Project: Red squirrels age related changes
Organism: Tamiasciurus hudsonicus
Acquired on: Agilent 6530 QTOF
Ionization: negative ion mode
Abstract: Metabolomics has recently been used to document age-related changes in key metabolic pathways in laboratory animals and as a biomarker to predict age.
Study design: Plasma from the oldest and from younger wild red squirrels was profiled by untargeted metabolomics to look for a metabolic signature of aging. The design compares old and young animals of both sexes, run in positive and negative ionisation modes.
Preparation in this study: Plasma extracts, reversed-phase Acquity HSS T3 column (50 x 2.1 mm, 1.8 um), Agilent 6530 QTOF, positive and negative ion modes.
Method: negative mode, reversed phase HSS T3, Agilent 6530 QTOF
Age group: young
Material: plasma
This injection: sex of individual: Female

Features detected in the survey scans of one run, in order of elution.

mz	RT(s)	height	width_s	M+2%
884.522	1590	1.3e3	10	-
967.634	1591	2.5e3	9	-
866.553	1591	2.3e3	7	-
780.591	1591	2.4e3	8	-
800.572	1593	2.6e3	15	-
102.941	1593	3.0e3	8	-
159.947	1594	2.1e3	64	-
750.536	1594	1.9e3	6	-
778.576	1594	1.6e3	6	-
348.953	1594	1.4e3	3	-
902.610	1595	1.2e3	9	-
834.625	1596	4.1e3	8	18
173.958	1596	3.6e3	14	-
769.622	1596	1.8e3	6	-
988.627	1596	1.2e3	8	-
915.632	1597	4.0e3	8	47
983.620	1597	2.3e3	8	-
132.870	1597	1.4e3	53	-
943.623	1597	4.1e3	8	26
703.509	1597	2.0e3	7	-
987.629	1597	1.6e3	8	-
993.649	1598	4.1e3	8	22
630.560	1598	2.6e3	5	33
726.535	1598	2.1e3	6	25
640.587	1598	1.5e3	5	-
704.590	1599	2.0e3	10	-
874.689	1600	1.3e3	6	-
173.955	1600	3.4e3	4	-
155.866	1600	2.2e3	74	-
960.642	1600	1.3e3	5	-
801.573	1601	1.5e3	8	-
864.663	1601	1.4e3	6	-
754.576	1601	2.2e3	7	58
971.657	1601	1.6e3	6	-
680.576	1602	1.7e3	6	54
102.941	1602	3.1e3	6	-
872.634	1603	2.2e3	8	-
768.565	1603	3.5e3	7	-
776.551	1603	2.6e3	6	-
873.640	1604	1.1e3	7	-
278.875	1605	1.3e3	64	-
268.848	1606	1.2e3	7	-
631.493	1606	1.2e3	6	-
629.492	1607	2.7e3	6	-
479.320	1607	1.3e3	31	-
173.926	1608	5.0e3	3	-
928.623	1608	2.2e3	16	37
860.633	1609	6.1e3	11	-
164.922	1609	2.0e3	25	-
652.588	1610	2.5e3	6	-
850.611	1610	1.6e3	13	53
738.536	1610	7.4e3	7	21
642.561	1610	5.8e3	7	42
861.629	1610	3.5e3	10	-
201.887	1610	1.5e3	15	-
102.940	1611	2.9e3	4	-
652.591	1611	2.3e3	7	-
303.898	1611	1.5e3	37	-
780.591	1612	2.3e3	7	-
600.322	1613	1.4e3	5	-
859.669	1613	1.2e3	6	-
138.894	1613	1.6e3	4	-
710.631	1614	3.2e3	6	-
700.602	1614	7.0e3	6	45
794.577	1615	1.5e3	7	-
259.872	1615	1.1e3	15	-
862.632	1616	1.4e3	6	-
218.958	1616	1.3e3	6	-
756.591	1617	3.9e3	6	18
862.645	1617	1.5e3	8	-
255.233	1617	1.3e3	40	-
599.320	1618	5.4e3	45	-
138.897	1618	1.6e3	11	-
844.642	1618	1.5e3	8	-
164.920	1618	1.7e3	14	-
887.567	1619	2.5e3	50	-
861.545	1620	1.8e3	7	-
201.887	1620	1.2e3	9	-
199.850	1621	1.2e3	17	-
132.869	1622	1.3e3	11	-
184.905	1622	1.2e3	4	-
764.550	1622	1.4e3	7	40
188.903	1624	1.5e3	69	-
102.941	1626	3.1e3	9	-
665.537	1626	2.8e3	7	12
861.557	1627	1.3e3	9	-
679.508	1628	1.5e3	7	40
757.621	1628	1.2e3	7	-
932.619	1629	1.3e3	10	-
971.622	1629	1.2e3	9	78
913.663	1630	4.6e3	8	22
159.947	1630	1.8e3	41	-
835.647	1630	3.6e3	9	50
931.619	1630	2.0e3	8	-
903.635	1630	1.8e3	9	55
115.954	1630	1.6e3	27	-
352.918	1630	1.5e3	49	-
184.910	1630	1.4e3	18	-
981.651	1631	2.0e3	9	-
283.264	1631	1.3e3	112	-
